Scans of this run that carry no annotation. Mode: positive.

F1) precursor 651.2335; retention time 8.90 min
337.111 / 999
338.114 / 226
648.437 / 196
648.941 / 135
649.443 / 76

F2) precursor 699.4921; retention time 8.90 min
117.093 / 16
186.126 / 14
226.954 / 40
311.305 / 13
337.113 / 28
349.191 / 59
389.257 / 11
409.283 / 12
438.302 / 12
447.303 / 16
459.339 / 21
467.311 / 11
669.472 / 17
670.979 / 15
679.464 / 11
696.466 / 49
696.787 / 18
696.924 / 15
696.975 / 21
697.462 / 62
697.977 / 59
699.492 / 999

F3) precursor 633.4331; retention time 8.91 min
101.062 / 62
226.955 / 80
322.881 / 37
337.116 / 28
608.386 / 26
630.428 / 149
630.477 / 50
630.925 / 59
631.435 / 291
633.433 / 999

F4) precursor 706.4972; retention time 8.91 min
117.093 / 44
158.968 / 53
226.954 / 144
337.112 / 29
365.142 / 389
366.147 / 74
389.252 / 36
409.273 / 29
429.293 / 34
458.851 / 33
467.302 / 32
505.330 / 38
669.970 / 37
670.470 / 90
670.970 / 84
702.526 / 27
703.512 / 319
704.089 / 36
704.521 / 179
704.975 / 41
706.494 / 999

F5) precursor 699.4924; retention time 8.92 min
117.095 / 14
175.135 / 10
215.149 / 8
226.955 / 23
233.178 / 14
255.162 / 7
311.298 / 8
331.217 / 8
337.112 / 9
349.191 / 18
380.255 / 7
389.262 / 10
409.278 / 9
447.298 / 9
459.333 / 6
505.347 / 8
670.467 / 6
696.460 / 12
696.984 / 12
697.470 / 23
697.969 / 16
699.491 / 999

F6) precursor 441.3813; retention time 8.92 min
135.118 / 42
149.101 / 57
149.134 / 46
287.242 / 72
423.367 / 74
438.350 / 76
438.512 / 999
439.359 / 46
439.518 / 600
441.381 / 916

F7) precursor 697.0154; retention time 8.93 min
117.092 / 653
175.134 / 727
226.953 / 451
233.178 / 906
241.187 / 315
331.223 / 327
337.109 / 323
349.189 / 572
389.257 / 432
447.303 / 657
505.336 / 478
563.377 / 365
621.429 / 323
622.437 / 323
693.453 / 688
694.453 / 435
695.465 / 999

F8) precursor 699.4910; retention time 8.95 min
117.094 / 11
157.107 / 6
175.135 / 10
186.128 / 5
226.957 / 9
331.216 / 6
349.190 / 9
389.257 / 9
447.302 / 11
505.345 / 9
563.393 / 12
621.432 / 6
696.467 / 8
697.477 / 12
697.971 / 9
699.492 / 999

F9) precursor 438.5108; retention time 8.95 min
135.086 / 25
135.120 / 19
161.138 / 21
177.164 / 41
179.148 / 22
214.254 / 26
235.174 / 30
243.194 / 21
287.243 / 52
300.889 / 21
436.403 / 30
438.511 / 999

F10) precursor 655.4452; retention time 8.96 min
87.045 / 15
305.161 / 51
337.111 / 291
338.114 / 319
339.118 / 60
389.266 / 14
460.822 / 17
563.388 / 13
603.429 / 18
619.431 / 14
619.941 / 13
632.439 / 43
632.944 / 31
633.444 / 37
652.086 / 34
652.431 / 67
652.951 / 27
653.079 / 22
653.449 / 92
653.516 / 15
655.446 / 999

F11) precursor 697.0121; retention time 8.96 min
117.093 / 635
157.105 / 438
175.137 / 664
176.137 / 294
186.127 / 410
226.956 / 355
233.177 / 683
291.221 / 239
313.207 / 342
331.215 / 383
389.259 / 508
447.302 / 999
448.301 / 250
505.347 / 907
563.386 / 609
621.424 / 421
679.477 / 624
693.460 / 554
694.484 / 274
695.479 / 773

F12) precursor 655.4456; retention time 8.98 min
305.165 / 23
311.299 / 12
337.112 / 239
338.115 / 284
339.117 / 66
359.203 / 12
563.391 / 11
632.447 / 64
632.949 / 33
633.446 / 25
652.085 / 31
652.431 / 67
652.757 / 19
652.943 / 19
653.091 / 15
653.449 / 92
655.446 / 999

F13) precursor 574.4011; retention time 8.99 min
261.115 / 108
337.109 / 152
338.108 / 42
365.148 / 56
390.857 / 47
571.428 / 394
572.437 / 188
574.400 / 999

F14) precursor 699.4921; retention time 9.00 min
117.093 / 7
175.136 / 9
389.257 / 9
447.301 / 12
505.346 / 8
563.385 / 6
621.430 / 5
697.477 / 6
699.492 / 999

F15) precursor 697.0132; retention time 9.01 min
117.093 / 747
157.106 / 377
175.136 / 495
186.128 / 455
215.153 / 175
233.178 / 241
313.203 / 237
331.218 / 190
389.259 / 679
447.302 / 999
448.305 / 212
505.346 / 777
506.350 / 192
563.390 / 632
621.430 / 581
622.434 / 198
679.479 / 326
680.481 / 185
693.472 / 494
694.468 / 395
695.437 / 183
695.486 / 520

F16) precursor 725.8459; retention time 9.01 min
175.135 / 20
186.125 / 19
313.207 / 22
351.231 / 17
371.248 / 20
389.263 / 20
409.272 / 36
409.777 / 20
438.293 / 36
447.297 / 28
467.321 / 34
496.341 / 21
505.348 / 17
525.359 / 25
525.862 / 17
621.428 / 23
679.473 / 24
699.491 / 20
706.511 / 21
723.454 / 17
723.502 / 17
725.847 / 999

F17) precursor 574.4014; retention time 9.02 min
261.113 / 184
322.875 / 69
337.113 / 504
338.115 / 109
365.143 / 227
366.150 / 61
571.431 / 546
572.441 / 194
574.402 / 999

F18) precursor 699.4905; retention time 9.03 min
117.093 / 8
175.136 / 7
226.955 / 5
233.179 / 6
389.258 / 12
447.300 / 9
505.345 / 7
563.385 / 6
621.427 / 6
699.491 / 999

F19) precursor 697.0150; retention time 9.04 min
117.093 / 940
157.106 / 637
175.136 / 618
186.128 / 697
215.146 / 398
226.955 / 259
233.181 / 463
255.164 / 244
313.206 / 354
331.212 / 302
371.244 / 287
389.258 / 893
447.297 / 848
505.347 / 994
506.355 / 242
563.386 / 436
621.427 / 431
679.480 / 367
693.470 / 999
694.472 / 687
694.968 / 235
695.478 / 726

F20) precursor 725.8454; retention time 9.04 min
117.093 / 20
351.242 / 12
380.252 / 32
409.275 / 18
409.776 / 12
438.298 / 28
447.303 / 25
467.316 / 26
467.827 / 11
496.339 / 16
505.346 / 22
525.362 / 18
525.867 / 14
554.384 / 12
621.338 / 17
621.423 / 19
677.241 / 12
679.479 / 17
699.487 / 13
706.492 / 13
723.517 / 20
725.848 / 999

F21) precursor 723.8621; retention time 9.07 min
117.092 / 413
175.138 / 596
186.127 / 533
380.248 / 663
389.259 / 490
409.277 / 519
438.299 / 793
447.304 / 676
467.316 / 999
496.335 / 673
496.841 / 556
505.345 / 649
526.368 / 476
554.386 / 366
563.381 / 420
621.338 / 400
621.432 / 456
679.478 / 729
720.979 / 380
721.495 / 759

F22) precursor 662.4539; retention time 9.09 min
101.062 / 44
311.302 / 51
320.867 / 26
337.116 / 25
365.140 / 77
528.814 / 36
550.790 / 26
599.445 / 31
658.941 / 139
659.442 / 112
659.521 / 150
659.953 / 26
660.435 / 25
660.467 / 45
660.523 / 64
662.455 / 999

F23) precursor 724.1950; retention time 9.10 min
313.205 / 435
380.252 / 612
389.258 / 717
409.279 / 800
438.294 / 999
447.300 / 481
467.320 / 596
467.821 / 419
496.338 / 577
505.336 / 419
525.357 / 448
563.389 / 483
564.384 / 424
583.401 / 459
621.429 / 427
679.478 / 561
706.172 / 389
720.959 / 397
721.000 / 430
721.486 / 540
722.000 / 543
722.495 / 551

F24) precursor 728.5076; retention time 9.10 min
724.982 / 84
725.512 / 872
725.847 / 999
726.181 / 735
726.516 / 373
726.849 / 137
728.513 / 352

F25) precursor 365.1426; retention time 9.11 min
90.979 / 380
158.970 / 167
226.951 / 78
243.107 / 89
300.889 / 101
365.142 / 999

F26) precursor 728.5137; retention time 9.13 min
724.981 / 60
725.512 / 852
725.847 / 999
726.181 / 673
726.516 / 327
726.848 / 120
728.513 / 900

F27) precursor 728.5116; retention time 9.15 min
724.981 / 36
725.512 / 505
725.847 / 593
726.181 / 392
726.516 / 210
726.849 / 86
728.513 / 999

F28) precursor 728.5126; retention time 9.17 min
724.983 / 20
725.511 / 344
725.846 / 384
726.182 / 272
726.515 / 131
726.850 / 51
728.513 / 999

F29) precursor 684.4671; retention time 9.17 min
87.044 / 11
338.112 / 11
365.142 / 9
366.152 / 14
367.145 / 15
563.380 / 9
621.443 / 10
661.462 / 40
661.967 / 30
662.472 / 15
680.458 / 9
680.955 / 123
681.461 / 97
681.962 / 41
682.472 / 18
684.467 / 999

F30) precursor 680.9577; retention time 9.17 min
337.111 / 585
338.112 / 170
365.144 / 999
366.145 / 249
661.469 / 129
661.970 / 51
662.458 / 49
677.471 / 81
677.967 / 77
678.451 / 55
680.955 / 462

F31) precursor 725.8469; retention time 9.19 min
117.093 / 36
157.108 / 15
175.136 / 27
186.126 / 29
233.178 / 24
331.214 / 15
371.244 / 15
389.256 / 29
409.273 / 21
438.295 / 17
438.799 / 16
447.300 / 57
467.319 / 19
496.341 / 19
505.342 / 44
525.368 / 14
554.387 / 15
563.385 / 43
621.425 / 32
679.472 / 30
680.478 / 14
725.848 / 999

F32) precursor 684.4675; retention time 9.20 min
233.183 / 12
337.110 / 14
338.110 / 13
365.139 / 15
366.141 / 13
648.461 / 13
661.465 / 37
661.958 / 35
662.463 / 20
680.469 / 18
680.956 / 194
681.457 / 105
681.955 / 41
682.459 / 32
682.555 / 14
684.467 / 999

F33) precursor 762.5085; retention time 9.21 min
226.958 / 52
728.513 / 999
729.014 / 870
729.513 / 448
730.021 / 139
759.573 / 63

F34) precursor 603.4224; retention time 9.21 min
226.956 / 89
365.143 / 75
600.416 / 58
601.425 / 276
603.420 / 999

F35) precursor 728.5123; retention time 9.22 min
725.512 / 219
725.847 / 266
726.182 / 183
726.516 / 93
726.849 / 35
728.513 / 999

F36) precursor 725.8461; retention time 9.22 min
117.093 / 36
157.106 / 21
175.134 / 31
186.127 / 20
233.179 / 14
313.205 / 16
331.216 / 15
371.246 / 14
380.252 / 15
389.256 / 39
438.297 / 21
438.797 / 14
447.299 / 49
467.318 / 23
496.338 / 14
505.343 / 39
554.383 / 16
563.389 / 40
621.430 / 27
622.433 / 16
679.472 / 30
725.847 / 999

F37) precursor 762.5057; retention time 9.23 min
226.955 / 60
728.515 / 999
729.013 / 776
729.516 / 440
730.017 / 142

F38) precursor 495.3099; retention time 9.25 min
90.978 / 119
158.967 / 125
226.955 / 132
360.862 / 41
382.834 / 32
493.341 / 130
493.669 / 53
495.309 / 999

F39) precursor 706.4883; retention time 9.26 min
87.047 / 38
117.093 / 73
158.967 / 67
175.137 / 75
226.955 / 164
233.084 / 40
337.110 / 54
365.141 / 234
366.142 / 49
390.857 / 44
495.304 / 36
505.348 / 49
563.385 / 39
702.967 / 216
703.471 / 138
703.541 / 102
703.972 / 113
704.458 / 51
704.495 / 65
704.558 / 53
704.631 / 51
706.488 / 999

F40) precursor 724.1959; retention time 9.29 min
99.082 / 350
115.078 / 389
117.092 / 355
157.106 / 460
157.123 / 333
186.127 / 357
244.171 / 343
313.206 / 450
380.257 / 594
389.255 / 582
409.276 / 852
438.296 / 548
438.793 / 407
447.300 / 999
467.317 / 557
496.339 / 784
505.345 / 697
525.356 / 374
563.385 / 672
621.424 / 734
622.435 / 464
679.475 / 664

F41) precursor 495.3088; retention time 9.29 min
90.979 / 57
158.968 / 139
226.954 / 93
360.857 / 25
382.844 / 24
495.309 / 999

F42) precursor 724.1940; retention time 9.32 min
117.091 / 434
175.136 / 444
351.232 / 432
371.245 / 348
380.254 / 454
389.255 / 545
409.271 / 703
409.783 / 355
438.298 / 816
438.797 / 769
447.299 / 980
467.317 / 909
467.819 / 447
496.342 / 999
496.844 / 559
505.343 / 852
525.362 / 834
554.382 / 585
563.384 / 646
621.434 / 476
679.469 / 773
721.505 / 514

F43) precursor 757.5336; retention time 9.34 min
117.092 / 6
157.108 / 8
175.134 / 6
186.128 / 5
233.182 / 7
389.258 / 10
447.306 / 6
505.341 / 9
563.391 / 7
621.436 / 6
679.470 / 10
737.514 / 7
754.005 / 8
754.506 / 9
755.569 / 9
757.533 / 999

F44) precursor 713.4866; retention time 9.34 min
117.093 / 42
157.126 / 15
175.135 / 24
186.126 / 15
233.177 / 22
380.254 / 17
389.257 / 37
409.275 / 41
438.293 / 33
438.797 / 21
447.298 / 27
467.320 / 48
467.821 / 25
496.340 / 23
496.845 / 16
505.343 / 26
525.362 / 30
621.422 / 27
679.478 / 23
690.482 / 39
690.992 / 17
713.488 / 999

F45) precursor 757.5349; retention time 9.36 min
175.135 / 10
389.259 / 8
447.301 / 7
505.344 / 6
563.389 / 7
621.428 / 5
679.471 / 5
737.514 / 5
757.534 / 999

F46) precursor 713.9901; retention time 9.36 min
117.092 / 30
175.136 / 28
186.128 / 27
233.177 / 26
351.230 / 29
380.252 / 47
389.260 / 54
409.272 / 47
438.295 / 51
438.800 / 38
447.301 / 51
467.317 / 42
467.818 / 30
496.339 / 45
505.344 / 34
525.361 / 55
621.430 / 35
679.469 / 43
690.487 / 33
690.988 / 38
712.488 / 29
713.990 / 999

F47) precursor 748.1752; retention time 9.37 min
117.094 / 165
175.136 / 151
233.176 / 72
313.208 / 66
331.213 / 92
389.256 / 147
447.300 / 169
505.343 / 158
506.352 / 55
563.387 / 173
621.429 / 96
679.474 / 101
713.490 / 121
713.987 / 89
725.512 / 755
725.844 / 999
726.181 / 800
726.513 / 415
726.851 / 158
737.515 / 65
744.862 / 84
745.548 / 73

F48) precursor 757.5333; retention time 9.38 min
117.094 / 7
175.135 / 5
389.259 / 9
447.302 / 9
505.342 / 9
563.386 / 9
621.431 / 8
757.534 / 999

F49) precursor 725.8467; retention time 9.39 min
117.092 / 9
175.136 / 10
313.205 / 8
380.254 / 10
389.258 / 11
409.272 / 24
409.775 / 9
438.294 / 22
438.797 / 11
447.301 / 14
467.317 / 20
467.820 / 10
496.340 / 15
496.842 / 10
505.344 / 11
525.360 / 14
525.864 / 8
554.387 / 10
583.401 / 9
621.426 / 10
679.470 / 15
725.846 / 999

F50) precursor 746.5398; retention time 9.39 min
117.092 / 122
157.123 / 44
175.135 / 91
186.126 / 53
233.179 / 47
389.261 / 120
447.302 / 126
505.348 / 112
506.347 / 57
563.391 / 125
621.434 / 59
679.473 / 66
713.488 / 90
713.989 / 70
725.511 / 850
725.848 / 999
726.181 / 559
726.516 / 274
726.849 / 73
727.181 / 44
737.514 / 105
744.855 / 50

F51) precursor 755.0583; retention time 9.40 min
117.094 / 866
157.106 / 589
175.135 / 827
186.128 / 521
233.178 / 355
244.172 / 199
313.202 / 244
331.214 / 385
389.256 / 683
447.301 / 999
448.304 / 263
505.343 / 918
563.385 / 740
564.390 / 280
621.427 / 828
622.444 / 214
679.472 / 591
737.516 / 573
738.519 / 236
751.526 / 565
752.529 / 332
753.493 / 353

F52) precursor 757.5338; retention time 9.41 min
117.093 / 8
175.135 / 6
186.128 / 5
389.258 / 7
447.301 / 11
505.344 / 7
563.385 / 7
621.427 / 6
679.470 / 6
757.535 / 999

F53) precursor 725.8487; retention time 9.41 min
117.093 / 7
313.206 / 7
380.252 / 15
389.258 / 14
409.273 / 17
409.776 / 11
438.298 / 22
438.797 / 13
447.300 / 10
467.319 / 21
467.820 / 8
496.342 / 19
496.845 / 10
505.345 / 11
525.358 / 10
525.865 / 7
554.383 / 9
554.886 / 9
563.387 / 11
621.430 / 10
679.473 / 14
725.846 / 999

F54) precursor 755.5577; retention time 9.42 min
117.092 / 469
157.107 / 284
157.125 / 275
175.136 / 436
186.127 / 333
233.179 / 244
313.204 / 274
371.245 / 250
389.258 / 783
447.300 / 999
448.307 / 245
505.343 / 799
563.383 / 894
564.394 / 203
621.431 / 634
622.434 / 254
679.472 / 579
680.479 / 265
725.513 / 221
737.514 / 663
752.527 / 264
753.553 / 192

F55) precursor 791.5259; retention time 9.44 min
757.534 / 999
758.035 / 842
758.537 / 416
759.038 / 167
759.540 / 43

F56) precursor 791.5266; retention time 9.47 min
757.533 / 999
758.036 / 801
758.536 / 490
759.038 / 166
787.565 / 52
788.053 / 43
789.142 / 43

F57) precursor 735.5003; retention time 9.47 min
99.082 / 32
117.092 / 91
157.125 / 42
175.133 / 55
226.957 / 41
233.178 / 38
389.256 / 47
447.301 / 48
467.317 / 68
496.332 / 57
505.343 / 55
525.372 / 31
621.433 / 55
679.477 / 49
704.483 / 36
722.498 / 30
724.695 / 32
731.991 / 33
732.164 / 36
732.493 / 78
733.505 / 99
735.502 / 999

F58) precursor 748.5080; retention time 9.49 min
175.135 / 51
389.259 / 55
447.301 / 90
505.345 / 86
563.387 / 57
621.428 / 45
679.473 / 42
725.512 / 912
725.847 / 999
726.180 / 677
726.514 / 382
726.850 / 134
727.183 / 67
744.857 / 63
745.193 / 75
745.534 / 67

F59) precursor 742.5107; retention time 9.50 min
117.092 / 30
175.137 / 16
226.956 / 34
233.176 / 17
389.261 / 25
438.807 / 14
447.297 / 47
505.346 / 19
563.388 / 32
621.435 / 45
679.472 / 25
725.408 / 16
725.511 / 237
725.846 / 126
726.180 / 37
726.508 / 15
737.519 / 25
738.516 / 17
739.579 / 28
740.524 / 16
740.592 / 19
742.510 / 999

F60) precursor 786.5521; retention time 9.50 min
175.136 / 18
226.953 / 14
398.881 / 18
447.297 / 14
466.868 / 12
505.342 / 17
574.856 / 18
621.431 / 13
726.507 / 14
756.513 / 14
757.021 / 13
757.532 / 247
758.034 / 105
758.532 / 24
782.803 / 16
782.871 / 14
783.077 / 21
783.536 / 18
783.605 / 35
784.547 / 11
784.632 / 14
786.555 / 999

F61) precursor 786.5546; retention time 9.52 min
99.082 / 9
117.092 / 14
157.102 / 6
175.135 / 6
186.129 / 9
215.150 / 7
226.954 / 7
331.214 / 9
365.140 / 6
389.254 / 9
416.887 / 6
447.298 / 6
466.865 / 11
505.337 / 7
563.387 / 11
737.531 / 6
757.529 / 51
758.037 / 26
758.549 / 10
783.539 / 6
783.604 / 14
786.555 / 999

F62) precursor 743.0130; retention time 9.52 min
226.956 / 25
265.964 / 14
447.300 / 20
505.339 / 18
621.428 / 18
679.471 / 21
719.507 / 37
720.009 / 28
720.511 / 15
725.511 / 324
725.846 / 320
726.181 / 157
726.516 / 40
739.545 / 20
740.581 / 13
741.503 / 21
743.012 / 999

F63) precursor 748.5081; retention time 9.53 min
725.512 / 880
725.846 / 999
726.106 / 40
726.180 / 631
726.514 / 338
726.848 / 144
727.179 / 46
744.857 / 111
745.194 / 118
745.535 / 82

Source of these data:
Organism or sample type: Homo sapiens
Acquired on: impact
Run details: material: Stool; method: C18 RP-UHPLC, positive mode, Bruker Maxis Impact
Project: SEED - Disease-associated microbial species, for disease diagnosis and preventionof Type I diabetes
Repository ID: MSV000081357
